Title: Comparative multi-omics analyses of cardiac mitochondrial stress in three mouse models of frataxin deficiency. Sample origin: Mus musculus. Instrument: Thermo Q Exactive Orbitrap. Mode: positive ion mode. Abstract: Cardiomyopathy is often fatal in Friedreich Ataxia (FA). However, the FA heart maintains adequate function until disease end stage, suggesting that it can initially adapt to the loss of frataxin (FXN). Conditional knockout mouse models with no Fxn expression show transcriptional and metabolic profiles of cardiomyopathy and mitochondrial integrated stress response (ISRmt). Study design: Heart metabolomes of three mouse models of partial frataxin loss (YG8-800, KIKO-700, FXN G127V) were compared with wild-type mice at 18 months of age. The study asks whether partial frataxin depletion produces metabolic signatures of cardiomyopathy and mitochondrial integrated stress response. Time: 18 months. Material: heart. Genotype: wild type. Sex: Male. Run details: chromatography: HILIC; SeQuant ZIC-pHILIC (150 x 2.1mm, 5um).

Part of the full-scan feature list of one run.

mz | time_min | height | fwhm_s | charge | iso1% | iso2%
447.347 | 10.49 | 2.4e5 | 7 | - | - | -
895.134 | 10.49 | 2.1e5 | 12 | - | - | -
108.008 | 10.49 | 8.8e4 | 9 | - | - | -
214.091 | 10.49 | 8.1e4 | 19 | - | - | -
168.048 | 10.51 | 4.0e5 | 14 | - | - | -
630.073 | 10.51 | 3.3e5 | 11 | - | - | -
130.022 | 10.51 | 2.9e5 | 14 | - | - | -
190.119 | 10.51 | 2.6e5 | 13 | - | - | -
395.073 | 10.51 | 2.3e5 | 12 | - | - | -
166.086 | 10.51 | 2.2e5 | 15 | - | - | -
144.045 | 10.51 | 2.2e5 | 8 | - | - | -
195.123 | 10.51 | 1.8e5 | 8 | - | - | -
705.614 | 10.51 | 9.1e4 | 8 | - | - | -
149.083 | 10.53 | 4.0e5 | 15 | - | - | -
147.095 | 10.53 | 3.1e5 | 14 | - | - | -
147.123 | 10.53 | 3.0e5 | 16 | - | - | -
239.081 | 10.53 | 2.5e5 | 9 | - | - | -
128.107 | 10.53 | 1.6e5 | 14 | - | - | -
380.112 | 10.53 | 6.5e4 | 19 | - | - | -
149.038 | 10.55 | 3.5e5 | 16 | - | - | -
413.998 | 10.55 | 2.8e5 | 17 | - | - | -
86.060 | 10.55 | 2.4e5 | 24 | - | - | -
144.048 | 10.55 | 2.3e5 | 16 | - | - | -
130.061 | 10.55 | 2.2e5 | 11 | - | - | -
292.139 | 10.55 | 9.9e4 | 12 | - | - | -
75.031 | 10.55 | 6.7e4 | 9 | - | - | -
398.033 | 10.57 | 3.7e5 | 27 | - | - | -
384.089 | 10.59 | 3.2e5 | 11 | - | - | -
543.175 | 10.59 | 2.1e5 | 14 | - | - | -
260.135 | 10.59 | 1.9e5 | 15 | - | - | -
110.060 | 10.61 | 1.7e5 | 13 | - | - | -
124.059 | 10.61 | 1.6e5 | 7 | - | - | -
120.056 | 10.61 | 1.3e5 | 36 | - | - | -
118.065 | 10.61 | 1.0e5 | 12 | - | - | -
82.048 | 10.61 | 6.3e4 | 34 | - | - | -
202.123 | 10.63 | 2.7e5 | 29 | - | - | -
169.080 | 10.63 | 1.6e5 | 12 | - | - | -
190.050 | 10.63 | 1.5e5 | 17 | - | - | -
147.097 | 10.65 | 3.9e5 | 9 | - | - | -
216.063 | 10.65 | 3.7e5 | 13 | - | - | -
111.055 | 10.65 | 3.6e5 | 452 | - | - | -
230.044 | 10.65 | 3.2e5 | 25 | - | - | -
114.071 | 10.65 | 2.6e5 | 6 | - | - | -
126.066 | 10.65 | 1.8e5 | 53 | - | - | -
112.039 | 10.65 | 1.7e5 | 20 | - | - | -
574.095 | 10.65 | 1.4e5 | 10 | - | - | -
959.671 | 10.65 | 1.3e5 | 9 | 1 | 64 | -
174.128 | 10.67 | 2.0e5 | 47 | - | - | -
287.048 | 10.67 | 1.8e5 | 8 | - | - | -
122.096 | 10.67 | 1.7e5 | 60 | - | - | -
125.107 | 10.67 | 1.4e5 | 444 | - | - | -
668.189 | 10.67 | 1.4e5 | 13 | - | - | -
310.114 | 10.67 | 1.3e5 | 11 | - | - | -
143.081 | 10.67 | 1.3e5 | 14 | - | - | -
185.165 | 10.67 | 1.1e5 | 33 | - | - | -
171.138 | 10.69 | 1.8e5 | 15 | - | - | -
100.050 | 10.69 | 1.8e5 | 31 | - | - | -
274.092 | 10.69 | 1.7e5 | 8 | - | - | -
87.044 | 10.69 | 1.4e5 | 10 | - | - | -
310.038 | 10.69 | 1.4e5 | 14 | - | - | -
329.005 | 10.69 | 1.3e5 | 172 | - | - | -
294.060 | 10.69 | 1.0e5 | 13 | - | - | -
105.074 | 10.69 | 1.0e5 | 18 | - | - | -
229.067 | 10.69 | 9.6e4 | 8 | - | - | -
435.053 | 10.69 | 8.8e4 | 12 | - | - | -
127.050 | 10.69 | 8.6e4 | 28 | - | - | -
131.118 | 10.69 | 8.4e4 | 5 | - | - | -
166.097 | 10.69 | 7.9e4 | 24 | - | - | -
333.086 | 10.69 | 5.4e4 | 19 | - | - | -
147.088 | 10.70 | 3.1e5 | 10 | - | - | -
199.181 | 10.70 | 1.4e5 | 36 | - | - | -
684.202 | 10.70 | 1.1e5 | 16 | - | - | -
213.160 | 10.70 | 1.1e5 | 35 | - | - | -
358.197 | 10.70 | 9.7e4 | 12 | - | - | -
154.050 | 10.70 | 9.6e4 | 29 | - | - | -
775.074 | 10.70 | 9.3e4 | 5 | - | - | -
95.024 | 10.70 | 9.1e4 | 43 | - | - | -
163.050 | 10.70 | 8.0e4 | 12 | - | - | -
160.097 | 10.70 | 7.6e4 | 33 | - | - | -
218.154 | 10.70 | 6.9e4 | 5 | - | - | -
154.134 | 10.72 | 3.9e5 | 11 | - | - | -
773.077 | 10.72 | 2.6e5 | 11 | - | - | -
138.066 | 10.72 | 1.7e5 | 245 | - | - | -
228.232 | 10.72 | 1.6e5 | 32 | - | - | -
392.288 | 10.72 | 1.1e5 | 33 | - | - | -
162.055 | 10.72 | 1.1e5 | 8 | - | - | -
142.123 | 10.72 | 1.0e5 | 12 | - | - | -
267.076 | 10.72 | 9.0e4 | 7 | - | - | -
164.071 | 10.72 | 8.6e4 | 22 | - | - | -
794.130 | 10.72 | 8.3e4 | 5 | - | - | -
172.170 | 10.72 | 8.2e4 | 27 | - | - | -
211.097 | 10.72 | 8.1e4 | 31 | - | - | -
610.184 | 10.72 | 7.4e4 | 27 | - | - | -
215.158 | 10.72 | 7.3e4 | 29 | - | - | -
241.227 | 10.72 | 7.1e4 | 28 | - | - | -
112.087 | 10.72 | 6.3e4 | 22 | - | - | -
833.243 | 10.72 | 6.0e4 | 7 | - | - | -
72.081 | 10.72 | 5.8e4 | 23 | - | - | -
204.123 | 10.74 | 3.1e5 | 39 | - | - | -
194.118 | 10.74 | 2.4e5 | 32 | - | - | -
229.155 | 10.74 | 1.9e5 | 30 | - | - | -
168.077 | 10.74 | 1.3e5 | 19 | - | - | -
544.103 | 10.74 | 1.2e5 | 6 | - | - | -
160.133 | 10.74 | 1.2e5 | 62 | - | - | -
227.223 | 10.74 | 1.1e5 | 25 | - | - | -
229.227 | 10.74 | 1.1e5 | 21 | - | - | -
152.056 | 10.74 | 1.1e5 | 13 | - | - | -
109.076 | 10.74 | 1.0e5 | 18 | - | - | -
166.052 | 10.74 | 1.0e5 | 7 | - | - | -
208.075 | 10.74 | 8.9e4 | 20 | - | - | -
117.102 | 10.74 | 8.6e4 | 30 | - | - | -
140.082 | 10.74 | 8.4e4 | 28 | - | - | -
248.170 | 10.74 | 8.1e4 | 24 | - | - | -
177.066 | 10.74 | 7.1e4 | 21 | - | - | -
419.088 | 10.74 | 6.1e4 | 6 | - | - | -
154.005 | 10.74 | 6.0e4 | 8 | - | - | -
245.107 | 10.74 | 5.9e4 | 18 | - | - | -
115.050 | 10.74 | 5.7e4 | 25 | - | - | -
810.133 | 10.74 | 5.7e4 | 8 | - | - | -
178.086 | 10.74 | 5.5e4 | 10 | - | - | -
145.134 | 10.74 | 5.0e4 | 21 | - | - | -
231.109 | 10.77 | 3.8e5 | 10 | - | - | -
291.119 | 10.77 | 2.4e5 | 16 | - | - | -
170.058 | 10.77 | 1.9e5 | 17 | - | - | -
195.031 | 10.77 | 1.6e5 | 12 | - | - | -
273.108 | 10.77 | 1.5e5 | 13 | - | - | -
201.054 | 10.77 | 1.4e5 | 11 | - | - | -
508.105 | 10.77 | 1.2e5 | 6 | - | - | -
258.075 | 10.77 | 1.2e5 | 7 | - | - | -
106.086 | 10.77 | 8.8e4 | 18 | - | - | -
131.163 | 10.77 | 8.8e4 | 29 | - | - | -
183.086 | 10.77 | 8.7e4 | 11 | - | - | -
252.144 | 10.77 | 8.7e4 | 8 | - | - | -
142.087 | 10.77 | 8.1e4 | 22 | - | - | -
343.165 | 10.77 | 6.3e4 | 15 | - | - | -
170.096 | 10.77 | 6.2e4 | 23 | - | - | -
191.081 | 10.77 | 5.4e4 | 19 | - | - | -
291.155 | 10.77 | 5.0e4 | 6 | - | - | -
198.168 | 10.77 | 4.9e4 | 23 | - | - | -
124.024 | 10.77 | 4.2e4 | 10 | - | - | -
186.112 | 10.77 | 3.9e4 | 9 | - | - | -
164.067 | 10.77 | 3.4e4 | 9 | - | - | -
73.788 | 10.79 | 2.3e5 | 6 | - | - | -
182.032 | 10.79 | 1.4e5 | 32 | - | - | -
382.172 | 10.79 | 1.3e5 | 11 | - | - | -
132.082 | 10.79 | 1.1e5 | 17 | - | - | -
367.121 | 10.79 | 1.1e5 | 12 | - | - | -
225.072 | 10.79 | 1.1e5 | 23 | - | - | -
333.177 | 10.79 | 1.0e5 | 13 | - | - | -
144.077 | 10.79 | 9.5e4 | 10 | - | - | -
225.054 | 10.79 | 9.0e4 | 10 | - | - | -
199.039 | 10.79 | 5.3e4 | 23 | - | - | -
275.124 | 10.79 | 5.0e4 | 7 | - | - | -
176.071 | 10.79 | 5.0e4 | 9 | - | - | -
199.108 | 10.79 | 4.7e4 | 19 | - | - | -
164.128 | 10.79 | 4.4e4 | 17 | - | - | -
811.113 | 10.81 | 2.1e5 | 11 | 1 | 32 | -
247.129 | 10.81 | 1.5e5 | 10 | - | - | -
936.126 | 10.81 | 1.2e5 | 6 | - | - | -
387.198 | 10.81 | 1.2e5 | 11 | - | - | -
132.072 | 10.81 | 9.4e4 | 18 | - | - | -
145.097 | 10.81 | 6.7e4 | 21 | - | - | -
179.082 | 10.81 | 4.4e4 | 10 | - | - | -
358.164 | 10.83 | 1.4e5 | 13 | - | - | -
195.088 | 10.83 | 7.6e4 | 22 | - | - | -
134.058 | 10.83 | 7.0e4 | 11 | - | - | -
175.108 | 10.83 | 6.9e4 | 23 | - | - | -
228.098 | 10.83 | 6.8e4 | 13 | - | - | -
187.071 | 10.83 | 6.2e4 | 9 | - | - | -
420.332 | 10.83 | 6.0e4 | 28 | - | - | -
189.087 | 10.83 | 5.1e4 | 7 | - | - | -
248.149 | 10.83 | 5.1e4 | 16 | - | - | -
210.076 | 10.83 | 4.9e4 | 22 | - | - | -
153.102 | 10.83 | 4.7e4 | 17 | - | - | -
128.082 | 10.83 | 4.4e4 | 29 | - | - | -
87.055 | 10.85 | 3.8e5 | 12 | - | - | -
304.096 | 10.85 | 1.7e5 | 10 | - | - | -
288.119 | 10.85 | 1.3e5 | 15 | - | - | -
114.063 | 10.85 | 1.1e5 | 19 | - | - | -
368.156 | 10.85 | 1.0e5 | 13 | - | - | -
130.061 | 10.85 | 1.0e5 | 21 | - | - | -
737.613 | 10.85 | 9.7e4 | 7 | - | - | -
212.084 | 10.85 | 8.0e4 | 6 | - | - | -
800.122 | 10.85 | 7.7e4 | 7 | - | - | -
294.130 | 10.85 | 7.0e4 | 13 | - | - | -
74.024 | 10.85 | 6.6e4 | 13 | - | - | -
745.598 | 10.85 | 6.5e4 | 5 | - | - | -
350.121 | 10.85 | 6.4e4 | 10 | - | - | -
153.077 | 10.85 | 5.8e4 | 12 | - | - | -
116.034 | 10.87 | 3.1e5 | 12 | - | - | -
230.096 | 10.87 | 2.5e5 | 16 | - | - | -
266.123 | 10.87 | 2.5e5 | 13 | - | - | -
73.901 | 10.87 | 1.9e5 | 11 | - | - | -
683.091 | 10.87 | 1.2e5 | 9 | 2 | 59 | -
124.052 | 10.87 | 6.7e4 | 13 | - | - | -
342.139 | 10.87 | 6.3e4 | 25 | - | - | -
166.027 | 10.87 | 5.0e4 | 7 | - | - | -
364.117 | 10.87 | 4.9e4 | 7 | - | - | -
161.128 | 10.89 | 3.7e5 | 17 | - | - | -
542.069 | 10.89 | 3.5e5 | 10 | 1 | 18 | -
233.113 | 10.89 | 2.2e5 | 10 | - | - | -
163.071 | 10.89 | 1.8e5 | 13 | - | - | -
140.002 | 10.89 | 1.5e5 | 113 | - | - | -
675.102 | 10.89 | 1.2e5 | 10 | 2 | 68 | -
157.074 | 10.89 | 9.7e4 | 19 | - | - | -
155.043 | 10.89 | 8.5e4 | 13 | - | - | -
284.080 | 10.89 | 7.8e4 | 13 | - | - | -
241.155 | 10.89 | 7.6e4 | 18 | - | - | -
524.059 | 10.89 | 7.2e4 | 9 | - | - | -
213.094 | 10.89 | 6.7e4 | 15 | - | - | -
278.045 | 10.89 | 5.9e4 | 7 | - | - | -
244.166 | 10.89 | 5.7e4 | 11 | - | - | -
190.107 | 10.91 | 3.0e5 | 24 | - | - | -
231.098 | 10.91 | 2.9e5 | 16 | - | - | -
349.117 | 10.91 | 2.8e5 | 19 | - | - | -
276.066 | 10.91 | 2.6e5 | 10 | - | - | -
170.092 | 10.91 | 1.9e5 | 31 | - | - | -
320.091 | 10.91 | 1.9e5 | 10 | - | - | -
204.134 | 10.91 | 1.3e5 | 16 | - | - | -
428.037 | 10.91 | 1.2e5 | 10 | - | - | -
157.061 | 10.91 | 1.2e5 | 13 | - | - | -
329.193 | 10.91 | 9.9e4 | 12 | - | - | -
401.214 | 10.91 | 9.7e4 | 10 | - | - | -
302.135 | 10.91 | 7.6e4 | 12 | - | - | -
329.148 | 10.91 | 6.9e4 | 10 | - | - | -
204.098 | 10.91 | 6.4e4 | 6 | - | - | -
122.077 | 10.91 | 6.0e4 | 13 | - | - | -
180.077 | 10.91 | 5.7e4 | 13 | - | - | -
199.056 | 10.91 | 5.4e4 | 7 | - | - | -
724.082 | 10.91 | 5.0e4 | 5 | - | - | -
246.080 | 10.91 | 4.8e4 | 12 | - | - | -
168.069 | 10.91 | 4.7e4 | 13 | - | - | -
186.106 | 10.91 | 3.7e4 | 7 | - | - | -
200.068 | 10.93 | 2.6e5 | 12 | - | - | -
148.061 | 10.93 | 2.1e5 | 12 | - | - | -
181.108 | 10.93 | 1.7e5 | 10 | - | - | -
228.111 | 10.93 | 1.7e5 | 11 | - | - | -
239.139 | 10.93 | 1.5e5 | 19 | - | - | -
198.011 | 10.93 | 1.3e5 | 18 | - | - | -
338.156 | 10.93 | 1.1e5 | 11 | - | - | -
879.173 | 10.93 | 1.1e5 | 9 | - | - | -
246.156 | 10.93 | 9.7e4 | 13 | - | - | -
172.072 | 10.93 | 7.3e4 | 13 | - | - | -
175.119 | 10.93 | 6.9e4 | 15 | - | - | -
165.113 | 10.93 | 6.0e4 | 21 | - | - | -
235.051 | 10.93 | 5.6e4 | 5 | - | - | -
113.035 | 10.93 | 5.0e4 | 18 | - | - | -
167.093 | 10.93 | 4.8e4 | 36 | - | - | -
316.150 | 10.93 | 4.8e4 | 6 | - | - | -
200.008 | 10.93 | 4.6e4 | 10 | - | - | -
230.079 | 10.95 | 2.9e5 | 11 | - | - | -
359.192 | 10.95 | 2.2e5 | 11 | - | - | -
238.045 | 10.95 | 2.0e5 | 7 | - | - | -
186.088 | 10.95 | 1.3e5 | 25 | - | - | -
164.082 | 10.95 | 1.3e5 | 17 | - | - | -
323.145 | 10.95 | 1.1e5 | 11 | - | - | -
333.169 | 10.95 | 9.9e4 | 13 | - | - | -
315.239 | 10.95 | 9.9e4 | 12 | - | - | -
249.096 | 10.95 | 9.7e4 | 10 | - | - | -
346.161 | 10.95 | 9.4e4 | 7 | - | - | -
213.051 | 10.95 | 8.7e4 | 8 | - | - | -
150.058 | 10.95 | 8.0e4 | 22 | - | - | -
209.103 | 10.95 | 7.5e4 | 11 | - | - | -
148.097 | 10.95 | 7.4e4 | 21 | - | - | -
182.081 | 10.95 | 7.0e4 | 24 | - | - | -
122.086 | 10.95 | 6.8e4 | 13 | - | - | -
124.052 | 10.95 | 6.0e4 | 12 | - | - | -
332.146 | 10.95 | 5.7e4 | 12 | - | - | -
438.202 | 10.95 | 5.7e4 | 9 | - | - | -
122.085 | 10.95 | 5.5e4 | 16 | - | - | -
146.118 | 10.95 | 4.4e4 | 17 | - | - | -
220.039 | 10.95 | 4.0e4 | 10 | - | - | -
272.172 | 10.97 | 2.4e5 | 10 | - | - | -
150.076 | 10.97 | 2.3e5 | 12 | - | - | -
194.058 | 10.97 | 1.5e5 | 11 | - | - | -
198.053 | 10.97 | 1.3e5 | 10 | - | - | -
270.148 | 10.97 | 7.0e4 | 11 | - | - | -
234.077 | 10.97 | 6.0e4 | 15 | - | - | -
188.092 | 10.97 | 4.2e4 | 12 | - | - | -
176.092 | 10.99 | 1.7e5 | 6 | - | - | -
250.093 | 10.99 | 1.3e5 | 13 | - | - | -
637.135 | 10.99 | 1.2e5 | 5 | - | - | -
88.039 | 10.99 | 1.0e5 | 24 | - | - | -
230.140 | 10.99 | 9.6e4 | 25 | - | - | -
215.139 | 10.99 | 5.9e4 | 12 | - | - | -
179.081 | 10.99 | 4.7e4 | 17 | - | - | -
473.120 | 10.99 | 4.6e4 | 10 | - | - | -
198.085 | 11.01 | 3.1e5 | 8 | - | - | -
176.093 | 11.01 | 2.8e5 | 17 | - | - | -
563.127 | 11.01 | 1.8e5 | 8 | - | - | -
70.065 | 11.01 | 1.2e5 | 5 | - | - | -
298.097 | 11.01 | 1.1e5 | 12 | - | - | -
262.142 | 11.01 | 8.2e4 | 8 | - | - | -
283.042 | 11.01 | 7.1e4 | 10 | - | - | -
574.177 | 11.01 | 6.4e4 | 5 | - | - | -
373.172 | 11.01 | 6.1e4 | 14 | - | - | -
718.117 | 11.01 | 5.8e4 | 12 | - | - | -
362.102 | 11.01 | 5.6e4 | 8 | - | - | -
107.070 | 11.01 | 5.5e4 | 30 | - | - | -
176.088 | 11.01 | 4.9e4 | 7 | - | - | -
176.109 | 11.03 | 2.6e5 | 16 | - | - | -
164.092 | 11.03 | 2.5e5 | 14 | - | - | -
427.045 | 11.03 | 1.0e5 | 19 | - | - | -
469.071 | 11.03 | 7.3e4 | 16 | - | - | -
142.050 | 11.03 | 6.0e4 | 56 | - | - | -
173.129 | 11.03 | 4.1e4 | 12 | - | - | -
114.055 | 11.05 | 2.5e5 | 22 | - | - | -
97.028 | 11.05 | 2.2e5 | 8 | - | - | -
351.198 | 11.05 | 2.2e5 | 11 | - | - | -
141.066 | 11.05 | 1.7e5 | 23 | - | - | -
541.148 | 11.05 | 1.2e5 | 14 | - | - | -
158.093 | 11.05 | 1.2e5 | 16 | - | - | -
348.105 | 11.05 | 1.1e5 | 10 | - | - | -
160.073 | 11.05 | 1.1e5 | 14 | - | - | -
333.569 | 11.05 | 1.1e5 | 10 | - | - | -
387.190 | 11.05 | 1.1e5 | 6 | - | - | -
359.156 | 11.05 | 1.1e5 | 16 | - | - | -
733.080 | 11.05 | 6.6e4 | 17 | - | - | -
373.322 | 11.05 | 5.3e4 | 10 | - | - | -
820.148 | 11.05 | 5.2e4 | 6 | - | - | -
151.050 | 11.05 | 4.6e4 | 16 | - | - | -
123.092 | 11.05 | 4.5e4 | 17 | - | - | -
70.065 | 11.07 | 1.5e5 | 12 | - | - | -
130.098 | 11.07 | 1.4e5 | 17 | - | - | -
111.092 | 11.07 | 5.5e4 | 34 | - | - | -
225.196 | 11.07 | 4.3e4 | 8 | - | - | -
147.113 | 11.07 | 2.7e4 | 8 | - | - | -
74.013 | 11.09 | 2.2e5 | 14 | - | - | -
275.124 | 11.09 | 1.5e5 | 14 | - | - | -
128.143 | 11.09 | 1.2e5 | 413 | - | - | -
160.062 | 11.09 | 8.6e4 | 6 | - | - | -
238.092 | 11.09 | 8.0e4 | 10 | - | - | -
870.228 | 11.09 | 6.0e4 | 10 | - | - | -
119.035 | 11.09 | 5.9e4 | 13 | - | - | -
77.347 | 11.09 | 3.8e4 | 6 | - | - | -
348.042 | 11.11 | 3.5e5 | 14 | 1 | 16 | -
348.035 | 11.11 | 2.0e5 | 12 | - | - | -
304.176 | 11.11 | 9.2e4 | 28 | - | - | -
204.087 | 11.11 | 8.9e4 | 16 | - | - | -
74.125 | 11.11 | 5.6e4 | 6 | - | - | -
523.166 | 11.13 | 2.6e5 | 13 | - | - | -
220.081 | 11.13 | 1.1e5 | 20 | - | - | -
97.026 | 11.13 | 8.2e4 | 18 | - | - | -
252.108 | 11.13 | 8.1e4 | 13 | - | - | -
636.141 | 11.13 | 6.4e4 | 11 | - | - | -
191.081 | 11.13 | 3.3e4 | 22 | - | - | -
115.087 | 11.15 | 3.3e5 | 23 | - | - | -
717.116 | 11.15 | 2.7e5 | 19 | - | - | -
77.236 | 11.15 | 2.5e5 | 13 | - | - | -
87.016 | 11.15 | 2.4e5 | 16 | - | - | -
133.097 | 11.15 | 1.5e5 | 17 | - | - | -
176.113 | 11.15 | 1.3e5 | 17 | - | - | -
155.081 | 11.15 | 9.5e4 | 34 | - | - | -
74.012 | 11.15 | 9.2e4 | 16 | - | - | -
77.234 | 11.15 | 9.0e4 | 11 | - | - | -
152.082 | 11.15 | 8.0e4 | 409 | - | - | -
487.065 | 11.15 | 5.4e4 | 20 | - | - | -
834.239 | 11.15 | 3.0e4 | 14 | - | - | -
97.028 | 11.17 | 3.1e5 | 11 | - | - | -
98.984 | 11.17 | 1.7e5 | 8 | - | - | -
184.060 | 11.17 | 1.5e5 | 13 | - | - | -
290.071 | 11.17 | 9.6e4 | 11 | - | - | -
186.185 | 11.17 | 7.4e4 | 5 | - | - | -
187.081 | 11.17 | 6.3e4 | 4 | - | - | -
430.060 | 11.17 | 5.9e4 | 17 | - | - | -
202.107 | 11.17 | 5.3e4 | 39 | - | - | -
205.082 | 11.17 | 2.9e4 | 7 | - | - | -
140.011 | 11.19 | 1.4e5 | 11 | - | - | -
389.345 | 11.19 | 1.1e5 | 410 | - | - | -
359.168 | 11.19 | 9.0e4 | 10 | - | - | -
218.154 | 11.19 | 4.6e4 | 10 | - | - | -
185.071 | 11.21 | 4.0e5 | 12 | - | - | -
251.070 | 11.21 | 3.5e5 | 14 | - | - | -
125.000 | 11.21 | 2.9e5 | 12 | - | - | -
166.026 | 11.21 | 1.8e5 | 13 | - | - | -
878.198 | 11.21 | 1.3e5 | 10 | - | - | -
294.228 | 11.21 | 8.2e4 | 46 | - | - | -
134.071 | 11.21 | 6.7e4 | 6 | - | - | -
305.101 | 11.21 | 6.3e4 | 11 | - | - | -
591.103 | 11.21 | 5.4e4 | 7 | - | - | -
635.138 | 11.23 | 2.8e5 | 12 | - | - | -
457.168 | 11.23 | 1.5e5 | 20 | - | - | -
76.021 | 11.23 | 8.6e4 | 6 | - | - | -
177.088 | 11.23 | 7.0e4 | 5 | - | - | -
482.198 | 11.23 | 5.5e4 | 12 | - | - | -
348.143 | 11.23 | 5.5e4 | 10 | - | - | -
360.150 | 11.25 | 1.6e5 | 20 | - | - | -
137.059 | 11.25 | 1.4e5 | 34 | - | - | -
395.161 | 11.25 | 9.7e4 | 11 | - | - | -
184.008 | 11.25 | 5.6e4 | 7 | - | - | -
218.114 | 11.27 | 1.3e5 | 16 | - | - | -
219.097 | 11.27 | 8.2e4 | 10 | - | - | -
277.201 | 11.27 | 4.5e4 | 12 | - | - | -
377.099 | 11.27 | 4.2e4 | 7 | - | - | -
178.086 | 11.27 | 4.1e4 | 13 | - | - | -
428.179 | 11.29 | 3.3e5 | 11 | - | - | -
483.187 | 11.29 | 9.3e4 | 7 | - | - | -
686.205 | 11.29 | 4.7e4 | 12 | - | - | -
264.047 | 11.29 | 3.8e4 | 6 | - | - | -
184.083 | 11.31 | 3.8e5 | 12 | - | - | -
